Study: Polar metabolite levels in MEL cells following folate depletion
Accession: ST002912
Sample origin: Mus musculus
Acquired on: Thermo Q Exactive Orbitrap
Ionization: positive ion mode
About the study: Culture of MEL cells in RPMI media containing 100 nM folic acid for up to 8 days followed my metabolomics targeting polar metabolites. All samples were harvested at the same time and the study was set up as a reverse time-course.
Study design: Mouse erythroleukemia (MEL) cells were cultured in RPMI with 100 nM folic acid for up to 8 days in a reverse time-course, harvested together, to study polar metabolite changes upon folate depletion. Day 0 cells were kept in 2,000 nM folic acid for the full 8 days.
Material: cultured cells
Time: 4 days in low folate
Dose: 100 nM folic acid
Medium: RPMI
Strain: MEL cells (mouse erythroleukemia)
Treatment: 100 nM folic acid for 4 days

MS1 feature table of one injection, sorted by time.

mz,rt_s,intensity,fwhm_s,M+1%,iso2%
219.113,131,4.9e5,10,-,-
328.233,131,4.8e5,6,-,-
142.123,131,4.5e5,12,-,-
172.133,131,4.3e5,242,-,-
174.149,131,3.9e5,6,-,-
362.253,131,3.3e5,3,-,-
209.138,131,3.0e5,10,-,-
418.264,131,2.5e5,4,-,-
371.181,131,2.1e5,6,-,-
252.144,131,1.9e5,4,-,-
490.286,131,1.9e5,6,16,-
837.616,131,1.8e5,22,-,-
281.095,131,1.8e5,4,-,-
230.139,131,1.6e5,13,-,-
815.691,131,1.6e5,28,-,-
302.269,131,1.2e5,6,-,-
450.269,131,1.2e5,6,-,-
265.154,131,1.2e5,3,-,-
276.180,131,1.2e5,7,-,-
798.598,131,1.2e5,15,-,-
260.185,131,1.2e5,10,-,-
298.346,131,1.1e5,6,-,-
472.275,131,1.0e5,7,-,-
378.239,131,1.0e5,10,-,-
437.242,131,1.0e5,6,-,-
334.222,131,9.1e4,6,-,-
443.233,131,8.5e4,13,-,-
346.233,131,8.2e4,4,-,-
320.170,131,8.1e4,3,-,-
344.207,131,1.5e5,13,-,-
324.201,131,1.4e5,12,-,-
303.227,131,1.2e5,4,-,-
405.271,131,9.2e4,4,-,-
288.126,131,9.2e4,6,-,-
176.074,132,6.8e5,6,-,-
218.084,132,4.7e5,4,-,-
231.170,132,4.2e5,9,-,-
275.142,132,3.3e5,4,-,-
261.217,132,3.2e5,3,-,-
402.233,132,3.1e5,3,-,-
446.259,132,3.0e5,4,-,-
374.238,132,2.6e5,4,-,-
202.086,132,2.4e5,9,-,-
274.165,132,2.3e5,3,-,-
342.263,132,2.0e5,6,-,-
158.118,132,1.8e5,19,-,-
167.107,132,1.5e5,6,-,-
836.542,132,1.5e5,15,-,-
288.253,132,1.4e5,19,-,-
227.175,132,1.4e5,34,-,-
727.545,132,1.4e5,22,-,-
293.153,132,1.3e5,3,-,-
288.157,132,1.3e5,4,-,-
419.229,132,1.2e5,3,-,-
288.180,132,1.1e5,4,-,-
352.224,132,1.0e5,4,-,-
314.269,132,1.0e5,4,-,-
320.206,132,9.0e4,6,-,-
408.223,132,9.0e4,4,-,-
328.223,132,8.7e4,7,-,-
260.149,132,8.5e4,3,-,-
340.259,132,8.5e4,4,-,-
405.107,132,7.8e4,4,-,-
312.201,132,7.6e4,3,-,-
342.227,132,7.5e4,4,-,-
464.285,132,7.3e4,4,-,-
287.232,132,5.2e5,4,22,-
361.244,132,2.1e5,4,-,-
279.076,132,1.6e5,4,-,-
330.212,132,1.5e5,4,-,-
316.186,132,1.5e5,4,-,-
313.185,132,1.2e5,4,-,-
374.171,132,1.1e5,6,-,-
128.107,134,4.3e5,19,-,-
838.628,134,1.8e5,15,-,-
358.207,134,1.5e5,3,-,-
87.175,134,1.3e5,10,-,-
693.525,134,1.2e5,22,-,-
228.123,134,1.2e5,10,-,-
308.206,134,9.7e4,6,-,-
264.180,134,9.0e4,4,-,-
689.558,134,9.0e4,7,-,-
462.190,134,8.8e4,7,-,-
272.138,134,7.5e4,4,-,-
761.618,135,1.4e5,16,-,-
116.071,135,1.2e5,15,-,-
450.226,135,9.3e4,7,-,-
308.091,135,6.8e4,3,-,-
279.137,135,5.7e4,7,-,-
389.239,135,5.6e4,6,-,-
743.539,137,1.7e5,9,-,-
369.351,137,1.7e5,17,16,-
717.524,137,1.4e5,18,-,-
257.152,137,8.0e4,3,-,-
374.342,137,7.0e4,6,-,-
298.186,137,6.3e4,9,-,-
394.189,137,5.9e4,4,-,-
259.165,137,5.9e4,3,-,-
170.096,138,1.4e5,50,-,-
648.628,138,1.4e5,19,-,-
